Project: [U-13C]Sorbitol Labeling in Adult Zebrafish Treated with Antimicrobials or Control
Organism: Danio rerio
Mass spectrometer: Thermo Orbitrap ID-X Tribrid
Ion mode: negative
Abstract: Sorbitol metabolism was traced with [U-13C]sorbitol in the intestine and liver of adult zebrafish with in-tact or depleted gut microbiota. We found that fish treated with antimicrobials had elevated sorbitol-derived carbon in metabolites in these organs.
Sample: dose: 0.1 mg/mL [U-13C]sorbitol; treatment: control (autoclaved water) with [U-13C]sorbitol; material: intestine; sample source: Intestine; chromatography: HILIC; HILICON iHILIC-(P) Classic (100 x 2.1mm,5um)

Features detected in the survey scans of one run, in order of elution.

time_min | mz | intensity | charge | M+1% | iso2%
1.40 | 442.227 | 3.8e4 | 1 | 29 | -
1.40 | 320.154 | 3.7e4 | 1 | 22 | -
1.40 | 786.529 | 2.2e4 | 1 | 58 | 26
1.40 | 858.522 | 1.2e4 | - | - | -
1.40 | 227.165 | 9.0e3 | - | - | -
1.40 | 715.511 | 8.9e3 | - | - | -
1.40 | 312.127 | 7.9e3 | - | - | -
1.40 | 792.577 | 6.8e3 | - | - | -
1.40 | 399.204 | 6.6e3 | - | - | -
1.41 | 348.148 | 5.7e4 | 1 | 23 | -
1.41 | 350.201 | 2.0e4 | - | - | -
1.41 | 269.139 | 7.7e3 | - | - | -
1.41 | 635.453 | 7.2e3 | - | - | -
1.41 | 557.315 | 5.1e3 | - | - | -
1.41 | 370.169 | 1.2e5 | 1 | 18 | -
1.41 | 276.127 | 4.1e4 | - | - | -
1.41 | 394.169 | 1.7e4 | - | - | -
1.41 | 230.996 | 1.5e4 | - | - | -
1.41 | 130.088 | 1.0e4 | - | - | -
1.41 | 197.154 | 8.4e3 | - | - | -
1.41 | 422.258 | 7.6e3 | - | - | -
1.41 | 398.164 | 7.4e3 | - | - | -
1.41 | 361.188 | 7.1e3 | - | - | -
1.41 | 760.513 | 6.0e3 | - | - | -
1.42 | 511.273 | 4.6e4 | 1 | 26 | -
1.42 | 264.127 | 4.4e4 | - | - | -
1.42 | 346.133 | 4.2e4 | 1 | 17 | -
1.42 | 396.185 | 3.6e4 | - | - | -
1.42 | 334.169 | 3.6e4 | - | - | -
1.42 | 368.130 | 3.1e4 | - | - | -
1.42 | 368.153 | 2.9e4 | - | - | -
1.42 | 293.188 | 2.5e4 | - | - | -
1.42 | 349.188 | 2.0e4 | - | - | -
1.42 | 515.334 | 1.4e4 | - | - | -
1.42 | 385.169 | 1.3e4 | - | - | -
1.42 | 442.190 | 1.2e4 | - | - | -
1.42 | 420.242 | 1.1e4 | - | - | -
1.42 | 470.221 | 1.1e4 | - | - | -
1.42 | 374.229 | 1.1e4 | - | - | -
1.42 | 479.266 | 7.2e3 | - | - | -
1.42 | 288.091 | 7.1e3 | - | - | -
1.42 | 350.181 | 6.7e3 | - | - | -
1.42 | 174.956 | 6.5e3 | - | - | -
1.42 | 374.164 | 5.2e3 | - | - | -
1.43 | 346.169 | 7.6e4 | 1 | 21 | -
1.43 | 515.323 | 2.4e4 | - | - | -
1.43 | 315.065 | 2.4e4 | - | - | -
1.43 | 244.137 | 1.9e4 | - | - | -
1.43 | 799.597 | 1.5e4 | 1 | 43 | -
1.43 | 228.070 | 1.3e4 | - | - | -
1.43 | 169.087 | 1.0e4 | - | - | -
1.43 | 85.029 | 7.0e3 | - | - | -
1.43 | 243.196 | 6.8e3 | - | - | -
1.43 | 101.024 | 6.7e3 | - | - | -
1.43 | 259.118 | 6.3e3 | - | - | -
1.43 | 331.177 | 4.8e3 | - | - | -
1.43 | 87.009 | 4.6e3 | - | - | -
1.43 | 336.185 | 1.9e4 | - | - | -
1.43 | 360.214 | 5.8e3 | - | - | -
1.43 | 283.237 | 5.4e3 | - | - | -
1.43 | 214.189 | 4.9e3 | - | - | -
1.44 | 187.134 | 1.5e4 | - | - | -
1.44 | 275.059 | 7.3e3 | - | - | -
1.44 | 335.172 | 6.3e3 | - | - | -
1.44 | 313.238 | 6.2e3 | - | - | -
1.45 | 213.149 | 1.9e4 | - | - | -
1.45 | 531.290 | 1.6e4 | - | - | -
1.45 | 229.144 | 1.0e4 | - | - | -
1.45 | 247.118 | 9.5e3 | - | - | -
1.45 | 343.141 | 7.3e3 | - | - | -
1.45 | 75.009 | 5.8e3 | - | - | -
1.46 | 141.017 | 1.5e5 | 1 | 4 | -
1.46 | 361.151 | 5.6e4 | 1 | 18 | -
1.46 | 761.581 | 3.5e4 | 1 | 58 | -
1.46 | 251.150 | 2.6e4 | - | - | -
1.46 | 637.395 | 1.7e4 | - | - | -
1.46 | 259.155 | 1.1e4 | - | - | -
1.46 | 128.826 | 8.9e3 | - | - | -
1.46 | 423.203 | 8.4e3 | - | - | -
1.46 | 155.071 | 8.0e3 | - | - | -
1.46 | 410.164 | 7.4e3 | - | - | -
1.46 | 597.307 | 6.8e3 | - | - | -
1.46 | 747.565 | 5.2e3 | - | - | -
1.46 | 499.273 | 8.6e4 | - | - | -
1.46 | 296.096 | 3.4e4 | - | - | -
1.46 | 392.211 | 2.3e4 | - | - | -
1.46 | 253.144 | 1.2e4 | - | - | -
1.46 | 288.127 | 1.2e4 | - | - | -
1.46 | 189.076 | 1.1e4 | - | - | -
1.46 | 358.133 | 1.0e4 | - | - | -
1.46 | 294.084 | 9.5e3 | - | - | -
1.46 | 733.550 | 8.5e3 | - | - | -
1.46 | 372.165 | 8.1e3 | - | - | -
1.46 | 325.165 | 5.9e3 | - | - | -
1.47 | 272.096 | 9.0e4 | - | - | -
1.47 | 250.112 | 8.4e4 | - | - | -
1.47 | 481.236 | 7.5e4 | - | - | -
1.47 | 356.171 | 5.1e4 | - | - | -
1.47 | 342.138 | 3.6e4 | - | - | -
1.47 | 458.222 | 2.5e4 | - | - | -
1.47 | 416.211 | 2.2e4 | - | - | -
1.47 | 199.134 | 2.0e4 | - | - | -
1.47 | 384.149 | 1.7e4 | - | - | -
1.47 | 438.196 | 1.7e4 | - | - | -
1.48 | 388.180 | 1.4e5 | - | - | -
1.48 | 437.267 | 1.3e5 | 1 | 40 | -
1.48 | 332.117 | 5.8e4 | - | - | -
1.48 | 309.030 | 4.5e4 | - | - | -
1.48 | 201.113 | 3.1e4 | - | - | -
1.49 | 386.165 | 5.7e4 | - | - | -
1.49 | 79.956 | 4.4e4 | - | - | -
1.49 | 427.198 | 3.5e4 | - | - | -
1.49 | 260.060 | 3.5e4 | - | - | -
1.50 | 171.102 | 1.5e5 | - | - | -
1.50 | 506.325 | 1.0e5 | - | - | -
1.50 | 364.180 | 8.3e4 | - | - | -
1.50 | 264.091 | 7.8e4 | - | - | -
1.50 | 133.077 | 7.6e4 | - | - | -
1.50 | 290.107 | 6.2e4 | - | - | -
1.50 | 391.198 | 4.5e4 | - | - | -
1.50 | 336.148 | 4.5e4 | - | - | -
1.50 | 318.138 | 4.4e4 | - | - | -
1.50 | 292.122 | 3.4e4 | - | - | -
1.50 | 362.128 | 3.0e4 | - | - | -
1.50 | 527.269 | 1.5e5 | - | - | -
1.50 | 466.293 | 1.3e5 | - | - | -
1.50 | 545.279 | 1.3e5 | - | - | -
1.50 | 362.164 | 1.2e5 | - | - | -
1.50 | 256.065 | 1.1e5 | - | - | -
1.50 | 447.311 | 1.0e5 | - | - | -
1.50 | 133.076 | 9.2e4 | - | - | -
1.50 | 360.149 | 8.5e4 | - | - | -
1.50 | 409.236 | 8.0e4 | - | - | -
1.50 | 582.378 | 8.0e4 | - | - | -
1.50 | 465.321 | 7.8e4 | - | - | -
1.50 | 524.278 | 7.3e4 | - | - | -
1.50 | 259.064 | 7.0e4 | - | - | -
1.50 | 378.159 | 5.6e4 | - | - | -
1.50 | 504.311 | 5.2e4 | - | - | -
1.50 | 316.122 | 4.6e4 | - | - | -
1.50 | 330.204 | 4.5e4 | - | - | -
1.50 | 243.171 | 4.1e4 | - | - | -
1.50 | 202.079 | 1.9e4 | - | - | -
1.51 | 464.314 | 1.0e5 | - | - | -
1.51 | 580.362 | 8.9e4 | - | - | -
1.51 | 515.268 | 7.9e4 | - | - | -
1.51 | 462.299 | 7.3e4 | - | - | -
1.51 | 132.951 | 6.1e4 | - | - | -
1.51 | 157.087 | 5.2e4 | - | - | -
1.52 | 494.325 | 5.9e4 | - | - | -
1.52 | 227.129 | 5.4e4 | - | - | -
1.52 | 496.268 | 5.4e4 | - | - | -
1.52 | 435.251 | 1.5e4 | - | - | -
1.52 | 532.322 | 1.5e5 | - | - | -
1.52 | 477.282 | 3.0e4 | - | - | -
1.52 | 286.177 | 1.3e4 | - | - | -
1.53 | 467.298 | 2.6e4 | - | - | -
1.54 | 293.069 | 1.3e4 | - | - | -
1.54 | 297.171 | 1.2e4 | - | - | -
1.54 | 417.322 | 8.2e3 | - | - | -
1.54 | 143.071 | 3.5e4 | - | - | -
1.54 | 101.024 | 1.5e4 | - | - | -
1.54 | 466.325 | 1.4e4 | - | - | -
1.54 | 130.059 | 6.3e3 | - | - | -
1.55 | 530.915 | 1.4e4 | - | - | -
1.55 | 230.012 | 1.1e4 | - | - | -
1.56 | 234.080 | 5.1e4 | - | - | -
1.56 | 201.025 | 2.3e4 | - | - | -
1.56 | 123.902 | 1.7e4 | - | - | -
1.56 | 363.210 | 9.0e3 | - | - | -
1.56 | 310.022 | 8.8e3 | - | - | -
1.56 | 307.264 | 6.3e3 | - | - | -
1.56 | 499.273 | 5.8e3 | - | - | -
1.56 | 125.899 | 5.4e3 | - | - | -
1.56 | 296.096 | 4.9e3 | - | - | -
1.56 | 297.076 | 4.3e3 | - | - | -
1.57 | 162.982 | 3.7e4 | - | - | -
1.57 | 613.303 | 2.1e4 | 1 | 34 | -
1.57 | 190.054 | 1.9e4 | - | - | -
1.57 | 180.033 | 1.5e4 | - | - | -
1.57 | 101.061 | 1.1e4 | - | - | -
1.57 | 866.586 | 6.4e3 | - | - | -
1.57 | 178.051 | 5.6e3 | - | - | -
1.57 | 217.003 | 8.2e4 | 1 | 7 | -
1.57 | 173.424 | 1.9e4 | - | - | -
1.57 | 535.313 | 8.3e3 | - | - | -
1.57 | 185.118 | 6.9e3 | - | - | -
1.58 | 188.101 | 1.0e4 | - | - | -
1.58 | 175.097 | 7.9e3 | - | - | -
1.58 | 125.900 | 7.8e3 | - | - | -
1.58 | 177.092 | 6.0e3 | - | - | -
1.58 | 161.045 | 5.7e3 | - | - | -
1.58 | 201.077 | 4.5e3 | - | - | -
1.59 | 127.015 | 8.6e3 | - | - | -
1.59 | 208.061 | 4.4e3 | - | - | -
1.59 | 96.970 | 1.3e4 | - | - | -
1.59 | 246.052 | 8.0e3 | - | - | -
1.59 | 329.152 | 7.1e3 | - | - | -
1.59 | 194.046 | 6.0e3 | - | - | -
1.59 | 491.014 | 4.9e3 | - | - | -
